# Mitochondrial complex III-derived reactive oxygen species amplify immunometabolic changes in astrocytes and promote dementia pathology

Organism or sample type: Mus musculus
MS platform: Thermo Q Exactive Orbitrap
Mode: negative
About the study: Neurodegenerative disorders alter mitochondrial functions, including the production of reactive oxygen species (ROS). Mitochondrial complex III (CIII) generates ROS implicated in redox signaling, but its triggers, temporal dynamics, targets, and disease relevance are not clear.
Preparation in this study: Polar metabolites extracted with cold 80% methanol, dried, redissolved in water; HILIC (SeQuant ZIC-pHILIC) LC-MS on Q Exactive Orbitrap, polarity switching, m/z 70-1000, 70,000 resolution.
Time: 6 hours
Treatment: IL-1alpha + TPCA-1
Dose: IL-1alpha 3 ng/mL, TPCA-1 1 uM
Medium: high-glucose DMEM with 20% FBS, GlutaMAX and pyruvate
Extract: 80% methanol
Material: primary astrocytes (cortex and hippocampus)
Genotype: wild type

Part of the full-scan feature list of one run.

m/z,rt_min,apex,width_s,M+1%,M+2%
265.018,11.87,2.8e5,15,-,-
204.051,11.87,1.6e5,13,-,-
184.022,11.87,1.3e5,11,-,-
355.041,11.87,1.2e5,11,-,-
210.931,11.87,1.1e5,18,-,-
171.066,11.87,1.0e5,33,-,-
436.038,11.87,9.1e4,8,-,-
123.056,11.87,9.0e4,82,-,-
325.042,11.87,7.8e4,11,-,-
223.019,11.87,5.5e4,16,-,-
239.174,11.87,4.3e4,8,-,-
226.065,11.87,4.0e4,10,-,-
260.017,11.87,3.7e4,9,-,-
208.934,11.89,3.1e5,15,-,-
239.090,11.89,2.4e5,16,-,-
382.100,11.89,2.3e5,11,21,-
116.972,11.89,1.8e5,19,-,-
88.988,11.89,1.0e5,57,-,-
295.031,11.89,8.7e4,10,-,-
179.045,11.89,8.7e4,10,-,-
274.141,11.89,6.5e4,16,-,-
333.074,11.89,6.3e4,7,-,-
467.033,11.89,6.2e4,6,-,-
157.014,11.89,5.4e4,74,-,-
153.019,11.89,5.3e4,60,-,-
224.068,11.89,5.2e4,7,-,-
293.010,11.89,5.2e4,7,-,-
101.061,11.89,4.8e4,49,-,-
428.067,11.89,4.6e4,5,-,-
78.919,11.89,4.1e4,17,-,-
179.070,11.89,3.3e4,5,-,-
326.025,11.89,3.1e4,8,-,-
116.928,11.91,3.9e5,23,-,-
308.098,11.91,3.4e5,12,11,-
242.052,11.91,2.0e5,16,-,-
126.056,11.91,7.0e4,53,-,-
117.929,11.91,7.0e4,16,-,-
217.019,11.91,6.3e4,10,-,-
356.035,11.91,6.3e4,8,-,-
97.041,11.91,5.9e4,84,-,-
171.139,11.91,5.9e4,53,-,-
321.067,11.91,5.9e4,16,-,-
150.056,11.91,5.5e4,29,-,-
445.082,11.91,5.5e4,12,-,-
465.111,11.91,5.4e4,7,-,-
431.984,11.91,5.3e4,7,-,-
129.030,11.91,5.1e4,55,-,-
157.062,11.91,4.6e4,30,-,-
194.046,11.93,4.0e5,13,-,-
445.051,11.93,2.9e5,13,-,-
334.007,11.93,2.7e5,10,17,-
237.988,11.93,2.2e5,12,-,-
200.056,11.93,1.9e5,12,-,-
175.025,11.93,1.9e5,12,-,-
175.061,11.93,1.8e5,15,-,-
258.982,11.93,1.3e5,19,-,-
259.970,11.93,1.0e5,13,-,-
347.060,11.93,1.0e5,13,-,-
154.014,11.93,9.6e4,37,-,-
259.041,11.93,8.0e4,12,-,-
156.998,11.93,5.5e4,75,-,-
165.030,11.93,5.0e4,23,-,-
323.078,11.93,4.3e4,8,-,-
222.015,11.95,4.0e5,11,-,-
281.031,11.95,3.0e5,10,-,-
253.009,11.95,2.7e5,10,-,-
197.970,11.95,2.5e5,12,-,-
303.013,11.95,1.9e5,8,-,-
176.056,11.95,1.7e5,17,-,-
228.965,11.95,1.4e5,11,-,-
199.967,11.95,1.0e5,11,-,-
375.081,11.95,8.8e4,11,-,-
282.023,11.95,8.7e4,11,-,-
304.018,11.95,7.5e4,10,-,-
555.153,11.95,7.3e4,11,-,-
547.168,11.95,6.2e4,11,-,-
400.989,11.95,5.5e4,6,-,-
145.014,11.95,5.4e4,46,-,-
124.052,11.95,5.1e4,50,-,-
230.962,11.95,4.8e4,6,-,-
142.016,11.95,4.3e4,9,-,-
257.114,11.95,4.1e4,6,-,-
82.041,11.95,3.8e4,56,-,-
277.033,11.97,3.5e5,16,-,-
265.083,11.97,2.8e5,10,-,-
125.024,11.97,2.8e5,278,-,-
221.024,11.97,2.0e5,74,-,-
239.067,11.97,1.8e5,17,-,-
162.023,11.97,1.5e5,12,-,-
217.989,11.97,1.4e5,12,-,-
447.138,11.97,1.2e5,6,-,-
260.980,11.97,1.2e5,19,-,-
178.973,11.97,1.1e5,17,-,-
365.001,11.97,1.1e5,7,-,-
249.982,11.97,9.5e4,10,-,-
290.965,11.97,9.3e4,10,-,-
276.039,11.97,9.3e4,17,-,-
138.031,11.97,7.0e4,50,-,-
419.053,11.97,6.6e4,21,-,-
252.996,11.97,5.7e4,10,-,-
245.033,11.97,5.7e4,22,-,-
500.071,11.97,3.9e4,5,-,-
132.946,11.97,3.7e4,11,-,-
163.039,11.97,3.1e4,26,-,-
304.044,11.99,3.5e5,12,-,-
478.090,11.99,3.4e5,11,14,-
266.088,11.99,2.1e5,13,-,-
282.033,11.99,1.4e5,18,-,-
344.971,11.99,1.1e5,9,-,-
248.023,11.99,7.7e4,17,-,-
342.040,11.99,7.5e4,11,-,-
318.059,11.99,7.3e4,12,-,-
250.980,11.99,6.4e4,11,-,-
327.960,11.99,6.3e4,6,-,-
246.017,11.99,4.7e4,18,-,-
182.013,11.99,4.6e4,9,-,-
189.040,11.99,4.5e4,22,-,-
211.001,11.99,4.3e4,11,-,-
128.040,11.99,4.0e4,16,-,-
128.030,11.99,3.6e4,18,-,-
106.041,11.99,3.3e4,18,-,-
361.007,12.01,3.7e5,19,15,-
270.931,12.01,3.0e5,12,-,-
412.075,12.01,2.6e5,10,13,-
359.055,12.01,1.9e5,11,-,-
405.091,12.01,1.9e5,9,-,-
171.041,12.01,1.8e5,11,-,-
240.063,12.01,1.6e5,10,-,-
230.973,12.01,1.2e5,11,-,-
260.088,12.01,1.1e5,18,-,-
171.012,12.01,9.3e4,12,-,-
375.015,12.01,9.3e4,10,-,-
361.065,12.01,7.1e4,7,-,-
438.101,12.01,7.0e4,10,-,-
640.142,12.01,6.7e4,7,-,-
404.938,12.01,5.3e4,7,-,-
462.113,12.01,5.3e4,5,-,-
268.983,12.03,2.9e5,12,-,-
261.038,12.03,1.9e5,10,-,-
193.035,12.03,1.7e5,16,-,-
373.029,12.03,1.7e5,10,-,-
402.986,12.03,1.3e5,9,-,-
404.024,12.03,1.2e5,6,-,-
393.074,12.03,9.6e4,7,-,-
360.011,12.03,8.9e4,17,-,-
189.052,12.03,7.7e4,11,-,-
358.059,12.03,5.7e4,10,-,-
437.032,12.03,5.6e4,11,-,-
285.019,12.03,5.5e4,13,-,-
466.167,12.03,5.1e4,6,-,-
885.547,12.03,4.5e4,28,-,-
172.061,12.03,3.8e4,13,-,-
115.051,12.03,3.7e4,18,-,-
156.925,12.03,3.6e4,16,-,-
114.028,12.03,3.3e4,17,-,-
382.042,12.05,3.8e5,10,-,-
346.054,12.05,3.0e5,9,-,-
351.047,12.05,2.1e5,11,-,-
156.030,12.05,1.8e5,26,-,-
174.033,12.05,1.6e5,10,-,-
158.952,12.05,1.5e5,10,-,-
267.989,12.05,1.4e5,11,-,-
174.034,12.05,1.2e5,11,-,-
94.981,12.05,1.0e5,61,-,-
175.038,12.05,7.6e4,12,-,-
252.988,12.05,7.0e4,9,-,-
313.044,12.05,6.8e4,10,-,-
593.078,12.05,6.5e4,9,-,-
310.071,12.05,6.4e4,13,-,-
314.013,12.05,6.1e4,12,-,-
584.066,12.05,5.8e4,10,-,-
199.170,12.05,5.0e4,47,-,-
338.109,12.05,5.0e4,10,-,-
228.027,12.05,4.5e4,5,-,-
444.113,12.05,4.4e4,6,-,-
103.004,12.05,4.2e4,11,-,-
319.037,12.05,3.7e4,9,-,-
150.002,12.05,2.8e4,18,-,-
443.046,12.07,3.9e5,12,-,-
253.050,12.07,2.5e5,11,-,-
288.006,12.07,2.1e5,11,-,-
219.978,12.07,1.5e5,11,-,-
562.083,12.07,1.1e5,10,-,-
250.973,12.07,9.1e4,9,-,-
127.003,12.07,6.7e4,17,-,-
309.954,12.07,5.8e4,9,-,-
328.950,12.07,5.5e4,15,-,-
236.929,12.07,3.8e4,7,-,-
198.918,12.07,3.5e4,6,-,-
136.918,12.07,3.2e4,5,-,-
291.083,12.09,1.7e5,9,-,-
654.083,12.09,1.7e5,10,-,-
211.025,12.09,1.6e5,11,-,-
259.022,12.09,1.5e5,11,-,-
292.019,12.09,1.3e5,13,-,-
517.112,12.09,1.1e5,12,-,-
865.117,12.09,1.0e5,7,-,-
80.975,12.09,8.4e4,12,-,-
242.985,12.09,5.8e4,51,-,-
773.118,12.09,5.3e4,6,-,-
144.012,12.09,4.7e4,13,-,-
102.028,12.09,4.3e4,17,-,-
351.969,12.09,4.2e4,13,-,-
240.018,12.09,4.1e4,10,-,-
216.051,12.09,3.4e4,11,-,-
247.984,12.09,3.3e4,7,-,-
102.970,12.09,3.0e4,6,-,-
227.202,12.09,2.8e4,13,-,-
177.040,12.11,3.7e5,410,8,-
120.981,12.11,3.5e5,11,-,-
289.995,12.11,1.8e5,9,-,-
637.058,12.11,1.7e5,10,-,-
519.040,12.11,1.2e5,13,-,-
843.135,12.11,1.2e5,7,-,-
503.999,12.11,8.2e4,9,-,-
154.928,12.11,7.9e4,31,-,-
311.977,12.11,5.6e4,9,-,-
501.030,12.11,5.4e4,7,-,-
676.064,12.11,5.3e4,9,-,-
481.030,12.11,4.7e4,6,-,-
465.028,12.11,4.6e4,12,-,-
153.019,12.11,4.4e4,20,-,-
795.099,12.11,3.9e4,5,-,-
499.041,12.11,3.8e4,6,-,-
253.093,12.11,3.7e4,15,-,-
135.020,12.11,3.2e4,16,-,-
323.028,12.13,1.6e5,11,-,-
508.012,12.13,1.1e5,16,-,-
659.040,12.13,5.9e4,11,-,-
87.045,12.13,5.2e4,20,-,-
184.001,12.13,5.2e4,12,-,-
370.054,12.13,4.9e4,6,-,-
387.071,12.13,4.3e4,6,-,-
201.017,12.13,4.3e4,9,-,-
848.093,12.13,4.0e4,7,-,-
367.972,12.13,3.9e4,12,-,-
730.076,12.13,3.5e4,6,-,-
824.175,12.15,4.8e4,10,-,-
448.004,12.15,4.8e4,15,-,-
130.957,12.15,2.9e4,11,-,-
236.992,12.15,2.8e4,11,-,-
243.027,12.17,9.3e4,11,-,-
171.020,12.17,5.5e4,22,-,-
137.003,12.17,3.3e4,11,-,-
216.013,12.17,3.0e4,12,-,-
817.110,12.19,1.6e5,7,26,-
183.041,12.19,1.2e5,13,-,-
380.026,12.19,9.4e4,7,-,-
344.038,12.19,9.0e4,7,-,-
112.052,12.19,8.9e4,15,-,-
322.043,12.19,5.8e4,10,-,-
142.026,12.19,3.4e4,13,-,-
130.014,12.19,3.0e4,6,-,-
628.056,12.21,4.1e5,7,24,-
246.968,12.21,3.7e5,7,-,-
839.092,12.21,2.0e5,6,-,-
341.004,12.21,1.7e5,10,-,-
684.050,12.21,1.5e5,7,-,-
324.945,12.21,1.4e5,6,-,-
228.957,12.21,9.7e4,6,-,-
201.052,12.21,6.4e4,13,-,-
331.043,12.21,5.2e4,6,-,-
261.109,12.21,4.2e4,6,-,-
635.121,12.21,3.7e4,5,-,-
460.086,12.21,3.6e4,5,-,-
108.045,12.21,3.5e4,16,-,-
114.002,12.21,3.4e4,16,-,-
163.015,12.21,3.2e4,11,-,-
155.071,12.21,2.7e4,7,-,-
497.102,12.23,2.9e5,12,17,-
417.037,12.23,2.6e5,6,-,-
151.521,12.23,1.2e5,7,-,-
329.987,12.23,1.1e5,17,-,-
265.974,12.23,1.1e5,6,-,-
307.151,12.23,1.1e5,10,-,-
335.157,12.23,9.3e4,11,-,-
362.031,12.23,8.9e4,7,-,-
127.004,12.23,7.3e4,7,-,-
398.955,12.23,7.0e4,5,-,-
688.065,12.23,5.4e4,5,-,-
195.041,12.23,4.3e4,11,-,-
213.051,12.23,3.9e4,5,-,-
129.092,12.23,3.9e4,11,-,-
156.005,12.23,3.0e4,10,-,-
726.033,12.25,2.4e5,5,-,-
326.934,12.25,2.2e5,4,-,-
257.033,12.25,1.6e5,11,-,-
268.916,12.25,1.3e5,6,-,-
387.117,12.25,6.8e4,10,-,-
139.051,12.25,5.4e4,21,-,-
711.117,12.25,5.2e4,6,-,-
202.029,12.25,4.5e4,13,-,-
219.062,12.25,3.7e4,6,-,-
148.040,12.25,3.1e4,11,-,-
110.036,12.25,3.0e4,13,-,-
165.067,12.25,2.9e4,13,-,-
268.983,12.28,3.1e5,8,-,-
193.953,12.28,3.1e5,5,-,-
345.016,12.28,2.8e5,5,-,-
503.959,12.28,1.8e5,4,-,-
257.007,12.28,1.0e5,5,-,-
347.039,12.28,8.0e4,5,-,-
166.051,12.28,6.1e4,53,-,-
202.036,12.28,5.6e4,5,-,-
172.098,12.28,3.1e4,7,-,-
197.895,12.30,2.5e5,5,-,-
241.059,12.30,2.3e5,11,-,-
224.023,12.30,1.7e5,5,-,-
288.998,12.30,1.6e5,17,-,-
358.000,12.30,1.4e5,5,-,-
137.940,12.30,1.1e5,4,-,-
186.041,12.30,7.7e4,9,-,-
237.988,12.32,2.6e5,8,-,-
277.032,12.32,2.0e5,6,-,-
404.053,12.32,1.4e5,18,-,-
126.031,12.32,1.3e5,53,-,-
339.036,12.32,1.2e5,6,-,-
238.981,12.34,3.6e5,11,-,-
184.986,12.34,3.2e5,23,-,-
111.020,12.34,2.6e5,411,-,-
78.956,12.34,2.4e5,11,-,-
139.980,12.34,6.2e4,6,-,-
214.996,12.36,3.5e5,8,-,-
198.917,12.36,3.5e5,28,-,-
79.966,12.36,2.3e5,6,-,-
236.902,12.36,2.2e5,29,-,-
245.006,12.36,2.0e5,7,-,-
255.233,12.36,1.9e5,398,-,-
262.093,12.36,9.3e4,12,-,-
330.879,12.36,8.4e4,27,-,-
782.807,12.38,3.2e5,20,-,-
99.009,12.38,2.6e5,19,-,-
510.844,12.38,2.4e5,10,-,-
314.892,12.38,2.2e5,6,-,-
202.072,12.38,2.1e5,16,-,-
80.963,12.38,2.1e5,17,-,-
99.020,12.38,1.8e5,102,-,-
192.014,12.38,1.8e5,13,-,-
166.014,12.38,1.8e5,8,-,-
316.868,12.38,1.6e5,7,-,-
608.836,12.38,1.0e5,8,-,-
537.743,12.38,6.4e4,16,-,-
140.976,12.40,4.2e5,13,-,-
392.904,12.40,4.0e5,12,-,-
77.884,12.40,8.4e4,13,-,-
300.909,12.40,7.2e4,23,-,-
83.014,12.40,5.2e4,14,-,-
73.232,12.41,3.0e5,17,-,-
292.945,12.41,2.8e5,16,-,-
445.052,12.41,2.6e5,14,-,-
123.020,12.41,1.7e5,8,-,-
226.012,12.41,9.5e4,18,-,-
173.009,12.41,8.3e4,12,-,-
176.998,12.43,3.0e5,16,-,-
264.952,12.43,2.9e5,17,-,-
880.783,12.43,2.2e5,11,-,-
73.215,12.43,9.3e4,17,-,-
146.028,12.45,3.4e5,16,-,-
176.875,12.45,2.6e5,13,-,-
791.318,12.45,1.7e5,13,-,-
292.793,12.45,7.4e4,12,-,-
276.937,12.47,2.6e5,19,-,-
78.962,12.47,1.2e5,7,-,-
513.822,12.50,3.6e5,31,-,-
178.960,12.50,1.5e5,16,-,-
732.722,12.52,2.8e5,21,-,-
634.744,12.52,1.9e5,15,-,-
78.956,12.52,1.9e5,13,-,-
416.841,12.52,1.6e5,23,-,-
112.004,12.52,1.4e5,14,-,-
189.051,12.52,1.3e5,11,-,-
192.023,12.52,1.2e5,24,-,-
127.003,12.52,6.0e4,13,-,-
78.953,12.52,4.5e4,10,-,-
397.889,12.54,2.9e5,32,-,-
176.950,12.54,2.2e5,15,-,-
157.014,12.54,1.2e5,7,-,-
132.030,12.56,1.7e5,18,-,-
154.014,12.56,1.2e5,12,-,-
136.040,12.56,1.1e5,12,-,-
298.855,12.56,5.2e4,16,-,-
181.072,12.58,2.1e5,24,-,-
273.001,12.58,1.5e5,11,-,-
94.030,12.58,1.3e5,357,-,-
171.006,12.58,1.0e5,7,-,-
158.922,12.58,4.8e4,9,-,-
96.976,12.60,1.9e5,13,-,-
156.912,12.60,1.4e5,7,-,-
194.899,12.60,1.3e5,15,-,-
94.972,12.60,7.6e4,9,-,-
87.020,12.62,1.8e5,310,-,-
618.785,12.62,1.1e5,12,-,-
157.123,12.62,1.1e5,300,-,-
415.845,12.64,3.3e5,33,42,-
514.823,12.64,2.4e5,29,-,-
175.947,12.64,1.7e5,30,-,-
436.827,12.64,1.4e5,33,-,-
184.061,12.64,1.0e5,24,-,-
115.015,12.64,1.0e5,307,-,-
257.176,12.64,8.1e4,12,-,-
